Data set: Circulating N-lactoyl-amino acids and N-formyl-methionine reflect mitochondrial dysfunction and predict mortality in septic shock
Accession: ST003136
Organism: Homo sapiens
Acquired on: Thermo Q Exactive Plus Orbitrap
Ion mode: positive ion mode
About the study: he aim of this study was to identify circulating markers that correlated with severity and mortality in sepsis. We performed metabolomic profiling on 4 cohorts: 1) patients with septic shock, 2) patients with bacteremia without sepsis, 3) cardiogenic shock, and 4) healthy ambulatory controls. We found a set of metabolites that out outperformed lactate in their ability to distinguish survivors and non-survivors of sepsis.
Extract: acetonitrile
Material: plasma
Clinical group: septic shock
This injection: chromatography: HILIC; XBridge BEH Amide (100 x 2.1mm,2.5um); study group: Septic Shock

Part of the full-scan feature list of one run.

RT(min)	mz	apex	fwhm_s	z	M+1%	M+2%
4.91	108.011	1.7e5	6	-	-	-
4.91	99.067	1.7e5	9	-	-	-
4.91	441.997	1.6e5	5	-	-	-
4.91	167.048	1.6e5	6	-	-	-
4.91	696.365	1.6e5	5	-	-	-
4.91	218.059	1.4e5	7	-	-	-
4.91	128.107	1.2e5	9	-	-	-
4.91	493.130	1.2e5	5	-	-	-
4.91	188.128	1.2e5	5	-	-	-
4.91	337.109	1.2e5	7	-	-	-
4.91	260.083	1.1e5	7	-	-	-
4.91	545.030	1.1e5	5	-	-	-
4.91	328.067	6.9e4	6	-	-	-
4.93	85.028	9.5e5	5	-	-	-
4.93	316.136	7.5e5	6	-	-	-
4.93	381.105	5.5e5	5	-	-	-
4.93	294.154	4.2e5	6	-	-	-
4.93	171.076	3.7e5	12	-	-	-
4.93	322.157	3.5e5	5	-	-	-
4.93	114.055	2.9e5	7	-	-	-
4.93	316.982	2.2e5	8	-	-	-
4.93	300.175	2.1e5	6	-	-	-
4.93	397.080	1.8e5	6	-	-	-
4.93	463.979	1.2e5	6	-	-	-
4.93	143.118	1.1e5	6	-	-	-
4.93	197.053	9.9e4	9	-	-	-
4.93	163.978	9.3e4	6	-	-	-
4.93	332.110	8.7e4	5	-	-	-
4.93	171.982	8.1e4	7	-	-	-
4.93	360.127	7.7e4	9	-	-	-
4.93	132.066	7.2e4	11	-	-	-
4.93	305.064	6.2e4	6	-	-	-
4.93	174.014	6.1e4	6	-	-	-
4.93	198.021	5.9e4	13	-	-	-
4.93	153.066	4.9e4	12	-	-	-
4.93	517.959	4.2e4	6	-	-	-
4.95	196.023	1.0e6	11	-	-	-
4.95	128.071	3.8e5	6	-	-	-
4.95	174.112	3.0e5	9	-	-	-
4.95	350.049	2.5e5	7	-	-	-
4.95	185.960	2.4e5	8	-	-	-
4.95	95.024	1.5e5	6	-	-	-
4.95	221.076	1.5e5	18	-	-	-
4.95	113.035	1.5e5	5	-	-	-
4.95	154.086	1.3e5	35	-	-	-
4.95	360.112	1.1e5	12	-	-	-
4.95	392.944	6.4e4	7	-	-	-
4.95	119.085	6.3e4	18	-	-	-
4.95	314.147	5.5e4	18	-	-	-
4.95	113.071	5.1e4	18	-	-	-
4.95	143.082	4.6e4	18	-	-	-
4.97	205.121	8.5e5	6	-	-	-
4.97	206.136	4.6e5	6	-	-	-
4.97	104.992	3.4e5	8	-	-	-
4.97	128.953	2.2e5	5	-	-	-
4.97	100.112	2.1e5	12	-	-	-
4.97	242.079	1.7e5	5	-	-	-
4.97	586.358	8.1e4	7	-	-	-
4.97	210.160	7.9e4	5	-	-	-
4.97	76.039	6.9e4	15	-	-	-
4.97	189.179	6.5e4	35	-	-	-
4.97	168.113	5.5e4	5	-	-	-
4.99	613.267	5.1e5	6	1	30	-
4.99	201.073	1.4e5	6	-	-	-
4.99	126.055	9.0e4	7	-	-	-
4.99	245.097	6.8e4	8	-	-	-
5.01	184.058	7.5e5	6	-	-	-
5.01	246.095	5.6e5	5	-	-	-
5.01	212.092	4.0e5	11	-	-	-
5.01	84.081	3.4e5	8	-	-	-
5.01	252.115	1.8e5	5	-	-	-
5.01	372.066	1.6e5	7	-	-	-
5.03	140.068	7.4e5	7	-	-	-
5.03	167.031	6.7e5	7	-	-	-
5.03	251.136	6.2e5	6	-	-	-
5.03	204.030	5.4e5	6	-	-	-
5.03	208.094	5.1e5	3	-	-	-
5.03	569.241	4.9e5	5	-	-	-
5.03	197.090	3.4e5	6	-	-	-
5.03	408.074	3.3e5	8	-	-	-
5.03	359.124	3.2e5	19	-	-	-
5.03	443.166	2.1e5	8	-	-	-
5.03	228.010	1.9e5	11	-	-	-
5.03	131.082	1.9e5	11	-	-	-
5.03	134.092	1.7e5	6	-	-	-
5.03	288.087	1.3e5	11	-	-	-
5.03	419.104	1.3e5	5	-	-	-
5.03	286.119	1.3e5	6	-	-	-
5.03	359.135	1.2e5	10	-	-	-
5.03	413.083	1.0e5	8	-	-	-
5.03	265.116	1.0e5	8	-	-	-
5.03	572.235	1.0e5	18	-	-	-
5.03	289.071	9.7e4	8	-	-	-
5.03	330.098	8.0e4	20	-	-	-
5.05	175.108	7.8e5	6	-	-	-
5.05	188.176	5.6e5	39	-	-	-
5.05	503.114	4.5e5	7	-	-	-
5.05	231.047	4.4e5	5	-	-	-
5.05	195.074	4.2e5	7	-	-	-
5.05	199.069	3.9e5	5	-	-	-
